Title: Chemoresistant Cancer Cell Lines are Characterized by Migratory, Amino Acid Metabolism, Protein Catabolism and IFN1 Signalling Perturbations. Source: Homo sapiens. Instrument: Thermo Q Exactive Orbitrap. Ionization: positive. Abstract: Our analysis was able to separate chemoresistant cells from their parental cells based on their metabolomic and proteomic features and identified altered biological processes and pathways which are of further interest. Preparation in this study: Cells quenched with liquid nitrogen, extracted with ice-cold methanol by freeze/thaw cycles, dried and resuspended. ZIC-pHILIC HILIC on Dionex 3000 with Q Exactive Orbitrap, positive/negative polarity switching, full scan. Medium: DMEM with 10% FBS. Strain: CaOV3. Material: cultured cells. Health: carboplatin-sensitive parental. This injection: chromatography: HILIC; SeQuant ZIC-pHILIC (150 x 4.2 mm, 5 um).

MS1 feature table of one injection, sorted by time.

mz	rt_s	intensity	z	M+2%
163.1099	759	5.7e6	-	-
161.0919	759	1.2e6	-	-
102.0915	759	1.1e6	-	-
411.7801	760	2.9e6	-	-
112.0871	760	2.4e6	-	-
244.0945	760	2.4e6	-	-
147.1150	760	1.9e6	-	-
248.1244	760	1.1e6	-	-
417.7749	760	1.1e6	-	-
85.0283	760	1.0e6	-	-
124.0870	761	2.0e6	-	-
113.0349	761	1.2e6	-	-
273.5972	761	1.1e6	-	-
162.0942	762	5.6e6	-	-
394.0101	762	1.7e6	-	-
214.0911	763	5.7e6	-	-
332.1453	763	4.9e6	-	-
105.9536	763	4.6e6	-	-
171.0960	763	4.4e6	-	-
115.0504	763	4.2e6	-	-
314.1352	763	1.6e6	-	-
257.0741	763	1.5e6	-	-
224.0588	763	1.4e6	-	-
760.5819	763	1.4e6	-	-
437.1325	763	1.3e6	-	-
132.9645	763	1.2e6	-	-
282.1184	764	5.0e6	1	-
393.1687	764	4.4e6	-	-
134.0815	764	2.8e6	-	-
212.0874	764	1.9e6	-	-
150.0588	764	1.6e6	-	-
214.0998	764	1.2e6	-	-
170.0849	764	1.1e6	-	-
282.6021	764	9.9e5	-	-
90.0552	764	9.5e5	-	-
277.0887	764	9.3e5	-	-
429.1011	765	3.2e6	-	-
252.1080	765	2.4e6	-	-
167.0579	765	1.1e6	-	-
155.0426	765	4.1e6	-	-
363.1553	765	3.7e6	-	-
124.0475	765	1.8e6	-	-
632.1566	765	1.1e6	-	-
391.2838	765	9.4e5	-	-
162.1238	766	4.5e6	-	-
182.0594	766	3.5e6	-	-
182.1449	766	2.7e6	-	-
226.0565	766	1.1e6	-	-
95.0492	766	1.1e6	-	-
513.0840	766	9.9e5	-	-
312.1110	766	9.7e5	-	-
205.1187	767	3.2e6	-	-
277.1477	767	2.4e6	-	-
121.0649	767	2.3e6	-	-
575.0976	767	1.8e6	-	-
1069.5430	767	1.1e6	-	-
596.0763	768	2.6e6	-	-
118.0653	769	3.3e6	-	-
575.1588	769	2.7e6	1	-
304.1003	769	2.0e6	-	-
148.0473	769	1.4e6	-	-
761.1916	769	1.3e6	-	-
223.1079	770	2.4e6	-	-
91.0543	770	2.4e6	-	-
107.0491	770	2.2e6	-	-
597.1405	770	2.1e6	-	-
271.0139	770	1.5e6	-	-
211.1445	770	9.5e5	-	-
192.1085	771	3.3e6	-	-
86.0965	771	1.4e6	-	-
372.1029	772	3.6e6	-	-
210.0170	772	1.0e6	-	-
182.0548	773	5.6e6	-	-
162.1387	773	4.9e6	-	-
247.1287	773	1.5e6	-	-
346.1390	773	1.3e6	-	-
182.1125	774	4.3e6	-	-
162.0848	774	2.4e6	-	-
478.0674	774	1.8e6	-	-
168.0494	774	9.7e5	-	-
197.0898	774	6.4e6	-	-
540.1435	774	5.3e6	1	-
388.0978	774	2.8e6	-	-
145.1052	774	1.6e6	-	-
184.0948	774	1.5e6	-	-
534.1560	774	1.3e6	-	-
505.1275	776	4.9e6	1	-
129.0548	776	4.6e6	-	-
562.1248	776	3.0e6	1	-
164.0920	776	1.4e6	-	-
192.0743	776	1.2e6	-	-
527.1091	777	4.2e6	1	-
406.1318	777	3.1e6	-	-
549.0917	777	2.7e6	-	-
730.1637	777	1.7e6	-	-
695.1466	777	1.3e6	-	-
182.0139	777	1.1e6	-	-
162.0558	777	1.0e6	-	-
232.0558	778	2.0e6	-	-
182.0500	778	2.0e6	-	-
168.0637	778	1.7e6	-	-
483.1451	778	1.1e6	-	-
262.1284	779	4.9e6	1	-
403.0328	779	2.9e6	1	-
416.0669	779	2.0e6	-	-
101.0598	779	1.1e6	-	-
147.0652	780	4.4e6	-	-
156.1021	780	2.2e6	-	-
584.1065	780	1.5e6	-	-
571.0725	780	1.0e6	-	-
274.0916	781	5.3e6	-	-
244.0793	781	4.1e6	-	-
275.0115	781	1.1e6	-	-
239.1503	781	1.0e6	-	-
182.0176	781	1.0e6	-	-
314.0846	782	4.1e6	-	-
255.1339	782	1.2e6	-	-
500.0488	782	1.1e6	-	-
253.0034	783	5.7e6	-	-
229.1182	783	4.4e6	1	-
296.9933	783	3.1e6	-	-
332.0092	783	1.8e6	-	-
372.0695	783	1.5e6	-	-
464.9587	783	1.4e6	-	-
190.1077	783	1.3e6	-	-
402.1172	783	1.2e6	-	-
487.0149	783	1.2e6	-	-
401.2143	783	1.1e6	-	-
318.9753	784	4.2e6	-	-
358.9936	784	2.6e6	1	-
277.0892	784	1.0e6	-	-
202.0687	784	5.8e6	-	-
385.1289	784	2.6e6	-	-
380.9757	784	1.9e6	-	-
208.1181	784	1.8e6	-	-
358.9679	784	1.3e6	-	-
402.9577	784	1.3e6	-	-
664.1157	784	1.2e6	-	-
380.1343	784	1.1e6	-	-
950.8193	784	1.0e6	-	-
197.1034	785	3.1e6	-	-
310.0958	785	2.4e6	-	-
394.0097	785	1.3e6	-	-
244.1291	785	1.2e6	-	-
144.9933	785	1.1e6	-	-
241.1299	785	1.1e6	-	-
548.9407	785	1.0e6	-	-
173.0923	786	5.5e6	1	-
564.1974	786	4.2e6	1	-
344.0903	786	1.6e6	-	-
330.1015	786	1.3e6	-	-
391.1711	787	1.2e6	-	-
318.1296	788	4.9e6	1	-
123.0554	788	3.0e6	-	-
156.0769	788	2.6e6	-	-
320.0771	788	1.8e6	-	-
131.0817	788	1.4e6	-	-
145.0012	788	1.2e6	-	-
220.0640	788	1.1e6	-	-
415.9913	788	1.1e6	-	-
123.9645	788	1.1e6	-	-
144.9616	788	1.1e6	-	-
477.9923	788	1.0e6	-	-
341.2625	789	5.3e6	-	-
415.7767	789	3.1e6	-	-
202.0825	789	2.7e6	-	-
411.7801	789	2.7e6	-	-
308.0913	789	1.2e6	-	-
502.7111	789	1.1e6	-	-
323.8502	789	1.1e6	-	-
222.0974	789	1.0e6	-	-
146.1654	790	1.6e6	-	-
144.9940	790	1.3e6	-	-
141.1136	790	1.2e6	-	-
310.1327	790	1.0e6	-	-
276.7281	790	9.7e5	-	-
158.1653	791	1.4e6	-	-
417.7749	791	1.0e6	-	-
280.1391	791	9.6e5	-	-
279.1188	792	2.3e6	1	-
243.1088	792	1.0e6	-	-
504.7096	793	9.7e5	-	-
247.0578	794	4.6e6	1	-
105.9537	794	4.3e6	-	-
269.0397	794	3.3e6	-	-
121.9664	794	2.3e6	-	-
291.0216	794	1.8e6	-	-
130.0864	794	1.4e6	-	-
309.1292	795	7.1e6	-	-
413.7782	795	4.5e6	-	-
147.9837	795	3.7e6	-	-
192.8878	795	3.5e6	-	-
322.1066	795	3.2e6	-	-
194.8860	795	3.0e6	-	-
130.9666	795	2.9e6	-	-
331.1111	795	1.5e6	-	-
283.8186	796	1.2e6	-	-
143.0816	797	1.7e6	-	-
144.9704	797	1.3e6	-	-
88.0758	797	1.1e6	-	-
236.9169	798	2.7e6	-	-
362.2414	798	2.0e6	-	-
352.2535	798	1.9e6	-	-
132.9648	798	1.3e6	-	-
341.7637	798	1.1e6	-	-
281.8207	798	1.0e6	-	-
688.1131	799	2.0e6	-	-
144.9939	801	1.3e6	-	-
666.1319	802	4.1e6	1	-
370.0126	802	1.9e6	-	-
710.0950	802	1.5e6	-	-
86.0965	802	1.3e6	-	-
464.3345	802	1.1e6	-	-
128.9616	802	9.8e5	-	-
196.8846	802	9.6e5	-	-
189.1067	803	2.2e6	-	-
128.9435	803	1.1e6	-	-
145.0016	803	1.0e6	-	-
258.1547	803	9.9e5	-	-
128.9689	803	9.7e5	-	-
375.1509	804	1.5e6	-	-
203.1025	804	1.0e6	-	-
297.9214	805	1.1e6	-	-
236.1503	806	3.1e6	2	-
250.0095	806	2.5e6	-	-
168.0769	806	1.3e6	-	-
315.9814	807	1.5e6	-	-
862.8097	807	1.2e6	-	-
128.9636	807	1.2e6	-	-
171.0766	807	9.9e5	-	-
120.1022	807	9.6e5	-	-
477.3316	808	1.0e6	-	-
333.5698	808	9.5e5	-	-
391.1020	809	4.0e6	-	-
189.0389	809	1.3e6	-	-
210.0173	810	4.3e6	-	-
538.9824	810	1.1e6	-	-
149.0269	811	5.1e6	-	-
198.0973	811	3.6e6	-	-
258.0649	811	1.9e6	-	-
258.1638	811	1.4e6	-	-
132.0656	811	1.0e6	-	-
204.0870	812	3.1e6	-	-
351.1581	812	1.7e6	-	-
371.1561	812	1.3e6	-	-
358.8941	812	1.3e6	-	-
362.7428	812	1.0e6	-	-
195.1059	812	9.3e5	-	-
386.1461	813	3.4e6	-	-
181.0085	813	2.3e6	-	-
190.0311	813	1.3e6	-	-
412.0872	813	1.1e6	-	-
258.2173	813	1.1e6	-	-
399.9625	813	9.4e5	-	-
389.1669	813	4.8e6	-	-
198.9957	813	2.6e6	-	-
277.0893	813	1.9e6	-	-
390.1049	813	1.4e6	-	-
454.9995	813	1.4e6	-	-
375.1984	813	1.1e6	-	-
85.0286	813	9.7e5	-	-
156.9849	813	9.4e5	-	-
622.9642	814	6.3e6	-	-
244.0792	814	4.9e6	-	-
413.0841	814	3.6e6	-	-
225.0346	814	3.4e6	-	-
706.9459	814	2.9e6	-	-
383.1160	814	2.8e6	-	-
145.0496	814	2.4e6	-	-
308.2179	814	1.8e6	-	-
265.0272	814	1.8e6	-	-
476.9813	814	1.4e6	-	-
874.9080	814	1.3e6	-	-
135.0031	814	1.1e6	-	-
163.0604	814	1.0e6	-	-
247.0168	815	3.0e6	-	-
392.9990	815	1.4e6	-	-
127.0391	815	1.4e6	-	-
246.0974	815	9.5e5	-	-
214.0909	816	5.1e6	-	-
414.9807	816	1.6e6	-	-
371.0171	816	1.5e6	-	-
728.9265	816	1.4e6	-	-
234.9304	816	1.0e6	-	-
309.0171	817	5.2e6	-	-
264.1076	817	4.3e6	-	-
516.0288	817	3.4e6	-	-
120.0656	817	3.0e6	-	-
176.0918	817	2.5e6	-	-
86.0958	817	2.0e6	-	-
485.1776	817	1.5e6	-	-
538.0108	817	1.4e6	-	-
128.9438	817	1.2e6	-	-
220.0643	817	1.0e6	-	-
515.1882	818	2.6e6	-	-
318.0536	818	2.3e6	-	-
314.0847	818	2.1e6	-	-
662.0103	818	1.8e6	-	-
745.9921	818	1.7e6	-	-
162.0761	818	1.6e6	-	-
90.0551	818	1.5e6	-	-
152.9485	818	1.3e6	-	-
348.0645	819	7.0e6	-	-
296.0717	819	3.7e6	-	-
560.9638	819	3.0e6	-	-
432.0463	819	2.9e6	-	-
790.9272	819	2.0e6	-	-
783.1723	819	1.7e6	-	-
234.0967	819	1.7e6	-	-
280.1428	819	1.7e6	-	-
219.1338	819	1.5e6	-	-
454.0283	819	1.3e6	-	-
205.1182	819	1.1e6	-	-
494.0475	820	3.5e6	-	-
98.9841	820	1.3e6	-	-
105.0425	821	1.7e6	-	-
812.9076	821	1.3e6	-	-
644.9450	822	2.0e6	-	-
506.1446	822	1.0e6	-	-
703.4984	822	9.5e5	-	-
460.1554	823	4.4e6	-	-
761.1928	823	4.1e6	1	-
381.1001	823	2.9e6	-	-
600.0106	823	1.3e6	-	-
402.0359	823	1.1e6	-	-
275.9135	823	9.6e5	-	-
189.0874	823	6.0e6	-	-
531.1931	823	4.5e6	-	-
280.0504	823	3.8e6	-	-
491.1799	823	3.1e6	-	-
146.9866	823	1.5e6	-	-
258.2119	824	2.6e6	-	-
311.1170	825	2.5e6	-	-
280.1516	826	3.7e6	-	-
333.0985	826	3.2e6	-	-
460.0415	826	2.6e6	-	-
946.7908	826	1.8e6	-	-
527.8867	826	1.5e6	-	-
763.1913	826	1.1e6	-	-
686.0979	827	6.5e6	-	-
438.0593	827	3.1e6	-	-
446.1598	827	3.0e6	-	-
292.1026	828	3.3e6	-	-
128.9581	828	2.9e6	-	-
294.1190	828	1.9e6	-	-
86.0966	829	5.0e6	-	-
98.9845	829	4.4e6	-	-
539.2009	829	2.0e6	-	-
185.0770	829	1.9e6	-	-
430.0209	829	1.8e6	-	-
606.0251	829	1.4e6	-	-
342.0664	830	5.1e6	-	-
198.9746	830	4.2e6	-	-
532.0394	830	4.0e6	-	-
700.0030	830	4.0e6	-	-
554.0211	830	2.5e6	-	-
794.2946	830	2.0e6	-	-
376.0595	830	1.7e6	-	-
280.0415	831	4.2e6	-	-
708.0792	831	4.1e6	-	-
220.9567	831	1.8e6	-	-
448.0295	831	1.4e6	-	-
92.0585	831	1.2e6	-	-
258.0004	832	6.9e6	-	-
386.0563	832	5.5e6	-	-
470.0389	832	5.0e6	-	-
258.2261	832	4.5e6	-	-
408.0376	832	3.9e6	-	-
492.0204	832	2.8e6	-	-
792.0614	832	2.3e6	-	-
166.0625	832	2.1e6	-	-
805.9668	832	2.1e6	-	-
279.9703	832	2.0e6	-	-
687.0990	832	2.0e6	-	-
280.2208	832	1.8e6	-	-
262.1035	833	5.8e6	-	-
515.2134	833	4.8e6	-	-
273.0943	833	3.8e6	-	-
616.0204	833	3.2e6	-	-
324.0561	833	2.9e6	-	-
721.9852	833	2.9e6	-	-
638.0030	833	2.3e6	-	-
576.0027	833	2.3e6	-	-
783.9827	833	2.1e6	-	-
146.9745	833	1.7e6	-	-
408.6439	833	3.3e6	-	-
448.0572	833	3.0e6	-	-
460.1553	833	1.2e6	-	-
280.1434	834	3.1e6	-	-
280.0668	835	5.4e6	-	-
227.0506	835	4.8e6	-	-
280.0322	835	3.3e6	-	-
462.1713	835	2.5e6	-	-
311.0328	835	2.1e6	-	-
258.2114	836	3.4e6	-	-
448.1753	836	2.4e6	-	-
123.0554	838	3.3e6	-	-
284.1064	838	3.2e6	-	-
194.8865	838	1.8e6	-	-
381.9036	838	1.6e6	-	-
